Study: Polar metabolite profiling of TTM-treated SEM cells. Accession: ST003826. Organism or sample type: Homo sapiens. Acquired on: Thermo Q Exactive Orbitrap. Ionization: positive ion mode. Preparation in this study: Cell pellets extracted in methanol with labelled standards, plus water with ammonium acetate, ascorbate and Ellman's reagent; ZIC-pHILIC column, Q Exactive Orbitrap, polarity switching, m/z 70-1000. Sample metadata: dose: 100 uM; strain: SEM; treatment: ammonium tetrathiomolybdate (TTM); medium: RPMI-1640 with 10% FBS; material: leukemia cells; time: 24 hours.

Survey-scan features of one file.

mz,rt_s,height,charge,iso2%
224.077,469,1.8e6,1,-
199.108,469,1.4e6,-,-
249.109,469,1.2e6,-,-
175.108,469,9.3e5,-,-
422.034,470,1.2e6,1,-
166.054,474,1.4e7,1,-
113.108,474,2.2e6,-,-
225.049,475,4.9e6,1,-
137.035,476,2.8e7,-,-
149.027,476,1.4e6,-,-
132.066,477,2.7e6,-,-
172.068,478,9.2e6,-,-
139.051,481,5.6e6,-,-
109.040,481,2.3e6,-,-
88.112,481,1.8e6,-,-
243.048,481,1.2e6,-,-
203.067,482,3.5e8,1,1
185.056,482,1.3e8,1,1
167.046,482,5.5e7,1,1
137.035,482,3.9e7,1,1
121.040,482,6.9e6,1,-
149.035,482,2.4e6,-,-
204.064,482,2.2e6,-,-
186.054,482,9.5e5,-,-
155.046,483,1.5e7,1,2
123.056,483,2.3e6,-,-
160.061,484,8.0e6,1,-
104.071,484,2.6e6,-,-
199.072,484,2.4e6,1,-
347.090,484,1.7e6,-,-
328.105,484,1.1e6,-,-
303.119,484,9.4e5,-,-
178.072,485,1.1e7,1,-
247.058,485,4.3e6,1,-
142.050,485,3.9e6,1,-
252.108,485,3.3e6,1,-
272.077,485,2.5e6,1,-
115.123,485,8.7e5,-,-
248.077,486,2.0e6,-,-
271.093,486,1.1e6,-,-
245.077,486,1.0e6,-,-
84.045,486,8.6e5,-,-
212.096,487,1.8e7,1,-
184.061,487,1.1e7,-,-
162.077,487,1.0e7,1,-
214.072,487,5.7e6,1,-
171.113,487,4.6e6,1,-
262.093,487,4.0e6,1,-
293.099,487,3.6e6,1,-
292.103,487,3.4e6,1,13
319.006,487,3.1e6,1,10
323.013,487,3.0e6,-,-
111.092,487,2.8e6,-,-
286.093,487,2.7e6,-,-
174.077,487,2.5e6,-,-
216.087,487,2.3e6,-,-
130.050,487,2.3e6,-,-
346.114,487,2.2e6,-,-
172.061,487,2.2e6,1,-
186.040,487,1.8e6,-,-
266.088,487,1.7e6,-,-
258.098,487,1.6e6,-,-
308.098,487,1.1e6,-,-
332.098,487,1.0e6,-,-
337.021,487,9.8e5,-,-
289.104,487,9.1e5,-,-
217.083,489,1.8e7,1,-
208.082,489,1.5e7,1,-
190.072,489,1.2e7,-,-
320.098,489,1.2e7,1,3
392.120,489,1.1e7,1,3
298.095,489,5.8e6,1,-
156.030,489,5.6e6,1,-
232.082,489,3.9e6,1,-
314.055,489,3.8e6,-,-
191.067,489,3.4e6,1,-
244.082,489,3.2e6,1,-
143.046,489,2.6e6,-,-
150.077,489,2.4e6,-,-
273.109,489,2.3e6,-,-
144.066,489,2.1e6,-,-
236.077,489,1.9e6,-,-
332.065,489,1.8e6,-,-
322.114,489,1.7e6,1,-
334.114,489,1.5e6,-,-
297.098,489,1.5e6,-,-
291.119,489,1.4e6,1,-
306.119,489,1.3e6,1,-
280.103,489,1.3e6,-,-
373.125,489,1.3e6,-,-
362.109,489,8.7e5,-,-
234.098,490,8.7e6,1,-
306.015,490,2.0e6,-,-
303.050,493,2.2e6,-,-
257.114,494,1.8e6,-,-
257.077,494,1.1e6,-,-
191.075,494,1.1e6,-,-
184.181,494,9.7e5,-,-
308.014,494,9.1e5,-,-
264.108,495,4.2e6,1,-
276.108,495,2.1e6,1,-
257.066,495,1.4e6,-,-
302.088,495,1.4e6,-,-
185.064,495,9.4e5,-,-
212.056,497,6.8e6,1,-
223.093,497,2.4e6,1,-
206.103,497,1.8e6,-,-
713.069,499,2.9e6,-,-
252.145,499,2.8e6,1,11
711.072,499,2.5e6,-,-
715.066,499,2.3e6,-,-
294.119,499,1.8e6,1,-
709.075,499,1.3e6,-,-
338.051,499,1.3e6,-,-
259.093,499,1.2e6,-,-
340.048,499,1.1e6,-,-
446.055,499,9.9e5,-,-
192.087,500,2.9e6,-,-
717.064,500,1.4e6,-,-
444.058,500,8.7e5,-,-
219.098,501,5.4e7,1,1
238.093,501,1.1e7,1,-
274.093,501,2.0e6,1,-
117.114,501,1.2e6,-,-
183.077,501,1.1e6,-,-
230.067,501,1.0e6,-,-
122.097,504,2.6e6,-,-
304.103,504,2.1e6,-,-
220.082,505,5.9e6,1,-
256.082,505,3.3e6,1,-
324.130,505,9.1e5,-,-
260.088,506,1.0e6,-,-
185.093,516,2.5e6,-,-
441.164,518,2.0e7,1,4
233.077,518,7.6e6,1,-
125.076,518,4.8e6,-,-
86.060,518,2.7e6,-,-
215.067,518,1.8e6,1,-
288.108,518,9.9e5,1,-
184.074,518,9.8e5,-,-
269.114,518,9.0e5,-,-
258.111,520,2.1e8,1,1
132.066,520,5.2e7,1,1
132.077,520,1.5e7,1,-
390.061,520,2.4e6,1,-
104.107,520,2.0e6,-,-
114.055,520,1.8e6,-,-
358.116,521,2.4e6,-,-
200.056,521,2.0e6,-,-
363.071,521,1.5e6,1,-
222.098,522,1.4e7,1,-
334.091,522,4.6e6,1,96
178.072,522,4.2e6,1,-
277.104,522,1.9e6,1,-
242.067,523,1.8e6,1,-
258.122,523,1.2e6,-,-
333.087,525,4.2e7,-,-
268.103,525,9.2e6,1,-
90.055,525,6.0e6,1,-
250.093,525,5.3e6,1,-
282.119,525,4.7e6,1,-
408.115,525,2.5e6,1,-
94.062,525,1.9e6,-,-
335.083,525,1.8e6,-,-
350.109,525,1.4e6,1,-
352.125,525,1.0e6,-,-
129.066,525,9.0e5,-,-
218.114,527,8.7e5,-,-
155.046,529,3.3e6,1,-
173.056,529,2.4e6,1,-
148.061,529,9.7e5,-,-
170.058,533,3.9e6,-,-
348.071,533,2.8e6,1,-
355.069,533,2.4e6,1,-
228.111,533,1.1e6,-,-
170.045,535,1.4e6,-,-
664.119,538,3.2e6,1,8
312.093,538,2.3e6,-,-
120.066,539,1.7e7,1,-
146.093,539,3.4e6,1,-
74.060,539,1.1e6,-,-
219.062,543,1.0e6,-,-
147.077,544,7.2e7,1,1
130.050,544,5.9e7,1,1
126.022,544,1.1e7,1,5
84.045,544,3.6e6,1,-
201.051,544,1.6e6,-,-
171.077,544,1.5e6,1,-
249.109,545,6.4e6,1,-
101.071,545,1.1e6,-,-
133.061,551,5.2e6,-,-
342.104,552,1.3e6,-,-
120.066,553,6.3e6,-,-
263.088,553,3.8e6,1,-
190.072,553,2.7e6,1,-
90.055,555,3.1e6,-,-
233.077,559,2.3e6,1,-
363.093,559,1.1e6,1,-
104.071,561,1.3e6,-,-
290.099,564,2.4e6,1,-
